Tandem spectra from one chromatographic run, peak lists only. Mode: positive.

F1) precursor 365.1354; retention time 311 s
98.9755 4
140.0726 6
180.9293 5
183.0678 5
201.0827 10
211.8983 5
219.0880 27
237.1003 100
238.1046 7
239.0985 4
244.0387 5
255.1108 16
262.9301 4
269.0640 4
269.9195 5
327.2198 5
339.0197 4
365.1345 9

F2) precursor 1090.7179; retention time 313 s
183.1481 43
198.1253 17
211.1436 38
226.1179 100
268.1279 44
286.1377 41
309.1557 20
323.1717 33
354.1793 30
381.2105 32
399.2274 33
436.2533 27
507.2259 17
511.2832 21
598.2973 18
624.3712 19
862.4850 19
1060.6040 22

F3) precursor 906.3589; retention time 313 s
155.1151 19
183.1488 57
198.1224 29
203.1176 35
211.1443 60
217.1337 22
226.1171 100
261.1203 22
323.1685 18
325.1837 25
327.1656 21
339.1986 21
354.1794 35
408.2551 21
436.2451 30
453.2444 28
625.3683 25
836.5157 18

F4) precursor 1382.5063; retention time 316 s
226.1176 44
268.1674 46
367.2368 37
410.2404 58
453.2405 44
566.3311 44
578.2927 42
584.3039 31
682.3734 36
683.3735 32
736.3701 29
788.4368 29
961.4697 29
1167.6012 29
1284.6937 39
1285.6929 38
1363.7250 100
1364.7240 47

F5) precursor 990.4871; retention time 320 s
110.0712 24
183.1474 43
198.1237 26
211.1425 61
226.1166 100
226.1497 22
323.1725 29
325.1856 20
339.2010 24
354.1748 27
355.1798 21
452.2842 20
453.2469 20
511.2877 21
598.2994 32
624.3750 39
640.3918 35
729.4113 20

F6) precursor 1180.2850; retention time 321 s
183.1477 33
211.1442 46
226.1201 100
257.1229 31
268.1597 18
282.1804 27
309.1522 19
354.1749 22
356.1951 20
367.2368 24
410.2435 25
436.2628 19
606.3562 19
624.3641 23
677.3962 23
776.4681 25
975.5656 20
1143.6448 22

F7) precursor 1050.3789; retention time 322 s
110.0732 16
115.0865 30
183.1501 25
198.1280 20
203.1180 28
211.1436 38
226.1189 100
226.1522 29
227.1224 15
323.1751 19
327.1662 19
354.1746 21
363.1678 15
436.2570 26
598.3038 24
625.3673 14
711.4127 16
776.4600 15

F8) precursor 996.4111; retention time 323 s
86.0960 19
183.1473 59
207.1109 25
211.1425 40
226.1188 100
226.1535 14
227.1212 15
235.1048 15
323.1675 20
325.1850 15
354.1689 17
410.2315 15
436.2515 20
453.2401 23
565.3243 13
776.4606 14
911.4842 14
922.5161 14

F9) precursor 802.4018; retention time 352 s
106.0658 7
110.0617 6
129.1002 6
142.0276 6
149.1338 7
220.0374 33
268.0603 9
286.0725 11
337.2099 7
337.2730 100
338.2773 21
373.0974 7
488.9962 7
500.5957 7
556.2961 12
585.2521 9
768.0340 6
802.4069 9

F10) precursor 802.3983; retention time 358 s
122.0585 8
140.0717 10
152.0692 9
188.0941 6
220.0394 15
294.0760 10
337.2741 100
338.2794 24
350.1498 7
538.2887 33
539.3010 6
556.3038 74
557.3075 31
558.3072 9
586.3203 10
604.3220 11
784.3936 6
802.3953 6

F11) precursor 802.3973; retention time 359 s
140.0686 14
152.0762 12
153.0727 6
188.0886 10
189.0050 7
206.0998 12
220.0363 6
294.0692 12
337.2725 100
338.2782 12
503.9937 5
538.2913 12
539.2938 9
556.3025 75
557.3052 32
586.3132 21
604.3301 9
766.3870 6

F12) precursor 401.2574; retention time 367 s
195.1272 2
211.1009 17
229.1100 22
247.0873 5
247.1211 56
247.3068 2
248.1271 4
249.1239 2
249.1565 6
265.1314 100
266.1356 8
283.1428 15
341.0771 2

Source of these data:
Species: Homo sapiens
Mass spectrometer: maXis
Clinical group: healthy
Material: breast milk
Extract: methanol-water (4:1)
Method: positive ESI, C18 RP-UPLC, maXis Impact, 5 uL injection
